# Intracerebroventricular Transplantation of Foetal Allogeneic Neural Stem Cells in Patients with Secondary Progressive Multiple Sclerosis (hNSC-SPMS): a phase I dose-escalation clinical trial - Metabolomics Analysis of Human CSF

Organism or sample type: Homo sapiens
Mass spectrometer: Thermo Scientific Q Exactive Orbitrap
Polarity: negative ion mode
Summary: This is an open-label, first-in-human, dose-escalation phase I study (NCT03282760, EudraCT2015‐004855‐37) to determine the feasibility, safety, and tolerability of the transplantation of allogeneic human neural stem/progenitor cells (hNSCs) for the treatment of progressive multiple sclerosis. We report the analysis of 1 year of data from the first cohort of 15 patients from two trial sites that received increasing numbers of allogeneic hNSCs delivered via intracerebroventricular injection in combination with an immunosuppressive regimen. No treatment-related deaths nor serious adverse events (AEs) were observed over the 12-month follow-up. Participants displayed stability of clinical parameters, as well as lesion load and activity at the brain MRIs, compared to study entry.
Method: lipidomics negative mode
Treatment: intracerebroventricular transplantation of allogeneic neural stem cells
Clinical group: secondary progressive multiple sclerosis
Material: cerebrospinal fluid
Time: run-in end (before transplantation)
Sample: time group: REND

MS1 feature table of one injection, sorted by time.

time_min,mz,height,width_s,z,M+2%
3.34,836.1886,1.8e4,3,-,-
3.34,202.0982,1.3e4,30,-,-
3.34,510.1196,1.3e4,11,-,-
3.34,210.0663,8.7e3,6,-,-
3.35,353.3429,3.7e4,6,1,-
3.35,897.1896,2.8e4,6,-,-
3.35,194.9812,2.6e4,27,-,-
3.35,787.5979,1.7e4,2,-,-
3.35,790.5624,1.6e4,3,-,-
3.35,234.1249,1.5e4,33,-,-
3.35,182.0928,1.4e4,14,-,-
3.35,501.0879,1.3e4,19,-,-
3.35,233.1295,1.1e4,18,-,-
3.35,351.0165,9.4e3,7,-,-
3.35,237.0649,8.0e3,3,-,-
3.35,344.9993,4.8e4,28,-,-
3.35,269.0133,3.4e4,24,-,-
3.35,374.9925,2.8e4,32,-,-
3.35,188.0098,2.8e4,31,-,-
3.35,304.9792,1.2e4,14,-,-
3.36,869.1663,3.5e4,6,1,98
3.36,840.5766,2.9e4,3,1,-
3.36,199.1085,1.3e4,42,-,-
3.36,448.0832,1.0e4,16,-,-
3.37,833.1909,4.6e4,6,1,64
3.37,816.5769,3.2e4,4,1,-
3.37,816.1804,2.0e4,5,1,-
3.37,315.0063,2.0e4,22,-,-
3.37,815.1802,1.9e4,7,-,-
3.37,898.1872,1.8e4,7,1,-
3.37,379.0040,1.7e4,23,-,-
3.37,254.9486,1.6e4,24,-,-
3.37,320.9549,1.3e4,26,-,-
3.37,196.0974,1.3e4,65,-,-
3.37,417.3227,1.2e4,3,-,-
3.37,226.1083,1.2e4,29,-,-
3.37,427.0025,1.0e4,5,-,-
3.38,267.1718,1.7e4,38,-,-
3.38,649.5537,1.6e4,4,-,-
3.38,143.0815,1.1e4,3,-,-
3.38,361.9898,8.9e3,3,-,-
3.39,188.9712,3.2e4,29,-,-
3.39,195.0177,1.1e4,5,-,-
3.40,647.1305,1.6e4,42,-,-
3.40,222.6834,1.6e4,3,-,-
3.40,194.0930,1.4e4,27,-,-
3.40,198.1243,1.1e4,59,-,-
3.40,132.0443,9.2e3,4,-,-
3.40,281.1876,8.5e3,4,-,-
3.41,367.3585,7.1e4,6,1,-
3.41,157.0973,4.8e4,82,-,-
3.41,213.1241,1.3e4,58,-,-
3.41,533.3524,3.9e4,24,1,-
3.41,236.1403,2.5e4,38,-,-
3.41,469.0298,1.1e4,3,-,-
3.41,239.2016,8.0e3,3,-,-
3.41,282.2524,7.6e3,2,-,-
3.42,360.9770,1.9e4,22,-,-
3.42,196.1087,1.1e4,17,-,-
3.42,317.0040,9.1e3,6,-,-
3.42,245.1509,8.4e3,4,-,-
3.43,818.5932,7.7e4,3,1,16
3.43,172.9934,4.0e4,27,-,-
3.43,189.9838,2.2e4,33,-,-
3.43,318.9945,2.1e4,20,-,-
3.43,804.5777,1.6e4,4,-,-
3.43,135.0553,1.2e4,21,-,-
3.43,647.1088,1.2e4,13,-,-
3.43,242.1398,1.1e4,38,-,-
3.43,160.0970,1.1e4,6,-,-
3.43,207.0876,8.5e3,9,-,-
3.43,179.0706,8.2e3,3,-,-
3.43,520.3941,3.0e4,11,-,-
3.43,237.0288,2.3e4,27,-,-
3.43,649.1077,1.1e4,7,-,-
3.43,162.0665,1.1e4,2,-,-
3.43,195.0771,8.0e3,5,-,-
3.44,222.9768,5.9e4,26,-,-
3.44,509.3621,5.8e4,14,-,-
3.44,330.9837,2.4e4,21,-,-
3.44,511.3586,2.2e4,15,-,-
3.44,253.1558,1.4e4,21,-,-
3.44,231.0904,1.2e4,21,-,-
3.44,579.3576,1.2e4,8,-,-
3.44,265.1560,1.1e4,16,-,-
3.44,794.5486,1.0e4,3,-,-
3.44,243.1351,8.9e3,4,-,-
3.44,395.0694,8.9e3,3,-,-
3.44,281.1512,8.8e3,4,-,-
3.44,232.1554,8.4e3,2,-,-
3.44,238.1449,8.3e3,7,-,-
3.45,381.3741,3.0e4,5,1,-
3.45,159.0140,2.9e4,35,-,-
3.45,844.6080,1.2e4,3,-,-
3.45,182.1180,9.9e3,9,-,-
3.45,519.3911,7.2e4,18,-,-
3.45,203.0593,1.3e4,20,-,-
3.45,432.1243,1.1e4,14,-,-
3.45,380.9663,1.0e4,4,-,-
3.46,510.3644,2.0e4,12,-,-
3.46,224.9739,1.3e4,13,-,-
3.46,475.3833,1.2e4,12,-,-
3.46,285.2711,1.1e4,38,-,-
3.46,323.2209,9.9e3,4,-,-
3.46,131.0702,9.2e3,4,-,-
3.46,361.9901,9.2e3,2,-,-
3.47,205.9614,2.2e4,29,-,-
3.47,251.1403,1.2e4,11,-,-
3.47,346.0014,1.1e4,8,-,-
3.47,218.9989,1.1e4,11,-,-
3.47,376.1849,9.4e3,4,-,-
3.47,146.0714,8.3e3,3,-,-
3.47,235.1451,1.2e4,23,-,-
3.47,275.0455,8.3e3,3,-,-
3.47,250.1451,8.2e3,6,-,-
3.47,227.0290,7.7e3,4,-,-
3.48,241.1559,1.8e4,46,-,-
3.48,223.9769,1.1e4,6,-,-
3.48,505.0517,8.7e3,3,-,-
3.48,132.0443,7.7e3,4,-,-
3.49,194.1181,1.3e4,17,-,-
3.49,233.1547,9.1e3,9,-,-
3.50,157.0610,2.8e4,73,-,-
3.50,597.1001,1.1e4,18,-,-
3.50,212.9476,1.1e4,25,-,-
3.50,162.0665,9.3e3,5,-,-
3.50,250.1200,9.0e3,4,-,-
3.50,281.1875,8.2e3,8,-,-
3.50,132.0556,7.8e3,4,-,-
3.51,593.3736,3.6e4,20,1,-
3.51,159.1018,1.2e4,52,-,-
3.51,395.3896,1.7e4,7,-,-
3.51,247.0138,1.1e4,31,-,-
3.51,164.9620,1.1e4,11,-,-
3.51,347.9740,9.3e3,6,-,-
3.51,225.1858,8.0e3,8,-,-
3.51,180.0772,7.7e3,3,-,-
3.52,200.1734,1.1e4,18,-,-
3.52,361.9899,9.7e3,7,-,-
3.52,214.1084,8.6e3,5,-,-
3.53,223.3765,1.6e4,6,-,-
3.54,548.4248,1.2e4,12,-,-
3.54,223.1199,1.1e4,5,-,-
3.54,215.0928,9.7e3,6,-,-
3.54,201.1241,8.1e3,3,-,-
3.54,267.1355,8.0e3,7,-,-
3.54,174.0012,1.9e4,66,-,-
3.54,195.0772,9.9e3,6,-,-
3.55,146.0813,1.2e4,55,-,-
3.55,199.0458,1.1e4,20,-,-
3.55,184.1337,8.7e3,14,-,-
3.55,177.0663,8.7e3,4,-,-
3.55,139.0502,8.3e3,5,-,-
3.56,547.4226,3.0e4,22,-,-
3.56,337.2365,1.9e4,42,-,-
3.56,126.0548,1.1e4,60,-,-
3.56,255.1718,1.1e4,3,-,-
3.56,341.2084,1.0e4,9,-,-
3.56,321.0506,1.0e4,13,-,-
3.57,171.0142,1.1e4,25,-,-
3.57,279.0396,9.8e3,11,-,-
3.57,346.0014,7.5e3,3,-,-
3.57,449.0621,7.5e3,4,-,-
3.57,232.9980,7.1e3,4,-,-
3.58,261.1458,1.8e4,71,-,-
3.58,261.0295,1.2e4,5,-,-
3.58,131.0702,9.8e3,19,-,-
3.58,286.2029,8.2e3,3,-,-
3.58,201.1128,7.8e3,6,-,-
3.59,160.0970,1.1e4,11,-,-
3.59,251.1404,9.7e3,3,-,-
3.59,182.0929,1.0e4,15,-,-
3.59,202.1444,9.6e3,17,-,-
3.60,206.0932,1.3e4,50,-,-
3.60,175.0870,7.3e3,4,-,-
3.61,265.1560,1.1e4,11,-,-
3.61,192.1025,7.5e3,3,-,-
3.61,215.0927,1.0e4,4,-,-
3.61,218.9990,1.0e4,6,-,-
3.61,473.2187,1.0e4,25,-,-
3.61,214.1892,9.7e3,16,-,-
3.61,162.0664,7.6e3,4,-,-
3.62,341.2084,8.4e3,4,-,-
3.62,214.1084,7.4e3,3,-,-
3.63,605.4469,1.5e4,13,-,-
3.63,142.0863,7.5e3,4,-,-
3.64,617.4830,5.3e4,15,-,-
3.64,154.9328,8.5e3,14,-,-
3.64,250.1450,8.3e3,4,-,-
3.65,194.1181,9.0e3,4,-,-
3.66,618.4856,2.7e4,13,-,-
3.66,655.5528,2.2e4,5,1,-
3.66,534.3548,1.0e4,8,-,-
3.66,245.1509,9.8e3,6,-,-
3.66,223.1085,9.2e3,3,-,-
3.66,414.1589,7.8e3,8,-,-
3.66,747.1363,7.8e3,3,-,-
3.66,606.4488,7.7e3,4,-,-
3.67,779.5727,1.4e4,11,-,-
3.67,779.5180,1.2e4,11,-,-
3.67,173.0813,1.1e4,35,-,-
3.67,757.5260,8.4e3,4,-,-
3.67,171.0657,8.1e3,7,-,-
3.68,703.5428,1.4e4,16,-,-
3.68,240.1606,7.9e3,2,-,-
3.69,756.5296,9.9e3,8,-,-
3.69,403.0005,7.9e3,4,-,-
3.69,574.1098,7.4e3,5,-,-
3.70,782.5473,1.6e4,15,1,-
3.70,282.2523,9.2e3,5,-,-
3.71,701.5422,6.0e4,12,-,-
3.71,747.5466,1.7e4,16,-,-
3.71,683.5840,2.1e4,5,1,-
3.71,279.1719,7.7e3,3,-,-
3.71,554.3467,7.0e3,4,-,-
3.72,755.5277,1.7e4,11,-,-
3.73,209.0850,8.9e3,8,-,-
3.73,175.0869,8.6e3,8,-,-
3.73,243.1351,8.4e3,12,-,-
3.73,551.0329,8.3e3,4,-,-
3.73,673.5636,1.3e4,12,1,-
3.73,905.6597,1.0e4,3,-,-
3.73,195.9690,8.3e3,5,-,-
3.73,179.0559,7.3e3,10,-,-
3.73,243.0535,7.0e3,6,-,-
3.74,702.5451,3.2e4,16,-,-
3.74,706.5729,1.3e4,14,-,-
3.74,227.1287,7.4e3,7,-,-
3.75,688.5816,7.2e4,16,1,12
3.75,704.5692,6.5e4,16,-,-
3.75,763.5635,1.9e4,15,-,-
3.75,748.5479,9.2e3,11,-,-
3.75,669.1208,8.3e3,4,-,-
3.75,175.1332,7.7e3,4,-,-
3.75,223.1200,7.6e3,3,-,-
3.75,197.1178,7.6e3,3,-,-
3.75,306.2009,9.6e3,8,-,-
3.75,432.1245,9.0e3,7,-,-
3.75,548.4249,8.8e3,8,-,-
3.76,642.5760,8.7e4,14,1,-
3.76,485.0037,9.9e3,2,-,-
3.76,723.5647,8.4e3,5,-,-
3.76,425.0539,8.1e3,6,-,-
3.76,245.1508,7.9e3,4,-,-
3.76,199.0457,7.4e3,2,-,-
3.77,761.5614,7.7e4,15,1,-
3.77,705.5721,3.1e4,16,-,-
3.77,737.5177,1.2e4,11,-,-
3.77,142.0499,9.2e3,7,-,-
3.77,184.1337,8.3e3,5,-,-
3.77,747.1367,7.8e3,8,-,-
3.77,223.1086,7.4e3,4,-,-
3.78,681.5513,9.8e3,4,-,-
3.78,503.2027,9.1e3,10,-,-
3.78,182.1180,8.4e3,3,-,-
3.78,764.5356,1.1e4,13,-,-
3.78,262.1563,1.0e4,33,-,-
3.78,215.1287,8.5e3,9,-,-
3.78,729.6262,7.4e3,8,-,-
3.79,687.5794,1.2e5,18,-,-
3.79,223.3764,1.9e4,5,-,-
3.79,845.6374,1.4e4,14,1,-
3.79,202.1080,1.3e4,67,-,-
3.79,551.0331,9.4e3,5,-,-
3.79,161.0711,9.3e3,7,-,-
3.79,160.0970,8.0e3,5,-,-
3.79,502.2090,7.5e3,7,-,-
3.79,192.1024,7.4e3,7,-,-
3.80,222.6785,1.3e4,3,-,-
3.80,143.0815,1.1e4,46,-,-
3.80,340.2037,8.9e3,6,-,-
3.80,644.5778,7.4e3,5,-,-
3.81,302.1977,8.4e3,6,-,-
3.81,289.0320,7.6e3,5,-,-
3.82,231.0904,8.3e3,8,-,-
3.82,715.6109,1.1e5,16,-,-
3.82,479.2557,1.0e4,15,-,-
3.82,199.0458,7.6e3,4,-,-
3.82,505.0521,7.5e3,3,-,-
3.84,774.6372,1.5e4,22,-,-
3.84,266.1515,1.2e4,82,-,-
3.84,849.6692,1.1e4,16,-,-
3.84,906.6616,8.5e3,8,-,-
3.85,716.6136,6.0e4,15,1,-
3.85,187.1333,9.1e3,4,-,-
3.85,1097.9559,8.8e3,10,-,-
3.85,139.0502,8.3e3,5,-,-
3.85,257.1760,7.6e3,4,-,-
3.85,821.6483,1.9e4,18,-,-
3.85,171.0657,8.5e3,13,-,-
3.85,431.0331,7.8e3,7,-,-
3.86,823.6468,1.2e4,13,-,-
3.86,432.1242,7.0e3,3,-,-
3.87,848.6672,1.6e4,16,-,-
3.87,691.5662,1.2e4,12,-,-
3.87,238.1449,7.9e3,6,-,-
3.87,200.1733,9.8e3,28,-,-
3.87,265.9474,8.9e3,8,-,-
3.87,205.0978,7.4e3,2,-,-
3.87,175.1332,7.2e3,3,-,-
3.88,501.0879,1.0e4,17,-,-
3.88,300.0444,8.0e3,8,-,-
3.88,189.8608,7.3e3,6,-,-
3.89,905.6589,1.4e4,15,-,-
3.89,478.2169,9.6e3,14,-,-
3.89,223.1086,7.9e3,4,-,-
3.89,240.0639,3.9e4,59,-,-
3.89,403.0005,1.1e4,15,-,-
3.89,485.0038,1.0e4,8,-,-
3.89,1016.8543,7.7e3,6,-,-
3.90,418.1959,9.1e3,24,-,-
3.90,161.0711,9.0e3,21,-,-
3.90,551.0328,8.8e3,6,-,-
3.90,225.1858,8.0e3,5,-,-
3.91,224.0324,4.9e4,32,-,-
3.91,822.6508,1.2e4,20,-,-
3.91,155.0704,8.0e3,3,-,-
3.91,719.1500,7.8e3,10,-,-
3.91,175.0870,6.9e3,3,-,-
3.92,196.1086,1.0e4,12,-,-
3.92,194.9813,8.5e3,4,-,-
3.92,182.1180,8.3e3,14,-,-
3.92,135.0552,8.1e3,18,-,-
3.92,147.0554,7.7e3,7,-,-
3.92,425.2765,7.2e3,5,-,-
3.92,221.0669,1.2e4,75,-,-
3.92,567.0063,1.1e4,14,-,-
3.92,145.0860,1.0e4,19,-,-
3.92,306.2007,9.9e3,8,-,-
3.92,202.0982,8.5e3,11,-,-
3.92,243.1796,8.1e3,7,-,-
3.93,773.6349,2.3e4,19,-,-
3.93,187.1334,8.9e3,11,-,-
3.93,265.1560,7.9e3,6,-,-
3.93,182.0929,7.7e3,5,-,-
3.93,142.0863,7.7e3,12,-,-
3.94,702.3373,1.1e4,12,-,-
3.94,231.1431,1.0e4,24,-,-
3.94,222.6777,9.8e3,7,-,-
3.94,192.1024,8.1e3,7,-,-
3.94,340.2035,7.1e3,3,-,-
3.95,223.3765,1.6e4,8,-,-
3.95,929.7682,8.4e3,3,-,-
3.95,298.1567,7.4e3,4,-,-
3.95,259.1218,7.1e3,14,-,-
3.96,195.0771,9.0e3,9,-,-
3.96,243.1351,8.2e3,7,-,-
3.96,240.1241,6.9e3,5,-,-
3.96,535.4051,1.3e4,20,-,-
3.96,184.1337,7.8e3,13,-,-
3.96,188.0824,7.6e3,8,-,-
3.96,279.1639,7.3e3,4,-,-
3.97,194.0930,9.2e3,27,-,-
3.97,226.1083,8.3e3,8,-,-
3.97,286.0004,7.1e3,5,-,-
3.98,284.1620,1.2e4,37,-,-
3.98,231.0904,1.1e4,21,-,-
3.98,859.7082,2.2e4,22,-,-
3.99,497.1677,8.4e3,5,-,-
4.00,215.0925,8.8e3,9,-,-
4.00,643.5765,8.3e3,4,-,-
4.00,272.1507,7.8e3,4,-,-
4.00,139.0502,6.7e3,5,-,-
4.01,330.9838,9.3e3,12,-,-
4.01,189.8609,8.8e3,4,-,-
4.01,219.1136,8.5e3,15,-,-
4.01,385.1727,8.2e3,6,-,-
4.01,245.1060,7.0e3,2,-,-
4.01,159.0767,1.7e4,47,-,-
4.01,194.1181,1.2e4,7,-,-
4.01,647.1299,9.8e3,10,-,-
4.01,191.0820,9.3e3,20,-,-
4.01,265.9473,9.0e3,11,-,-
4.01,196.8422,8.7e3,3,-,-
4.01,747.1361,7.4e3,6,-,-
4.01,243.1796,6.9e3,3,-,-
4.02,860.7105,1.4e4,23,-,-
4.02,156.9801,8.1e3,4,-,-
4.02,221.0489,8.1e3,7,-,-
4.02,503.2024,7.4e3,7,-,-
4.03,207.0874,7.9e3,3,-,-
4.03,357.0143,9.8e3,18,-,-
4.03,199.0457,9.7e3,11,-,-
4.03,990.8376,8.8e3,7,-,-
4.03,453.2714,8.8e3,5,-,-
4.03,218.0427,8.2e3,11,-,-
4.03,208.0975,7.2e3,4,-,-
4.03,228.1110,6.2e3,3,-,-
4.04,171.0767,1.2e4,54,-,-
4.04,164.0708,1.0e4,32,-,-
4.04,223.1085,9.1e3,10,-,-
4.04,232.9753,8.5e3,6,-,-
4.04,175.0869,7.6e3,8,-,-
4.04,473.2185,6.6e3,2,-,-
4.05,197.9297,7.6e3,7,-,-
4.05,179.9913,6.9e3,5,-,-
4.05,135.0470,1.2e4,21,-,-
4.05,1028.8987,1.1e4,18,-,-
4.05,171.0656,9.4e3,4,-,-
4.05,279.1638,8.8e3,5,-,-
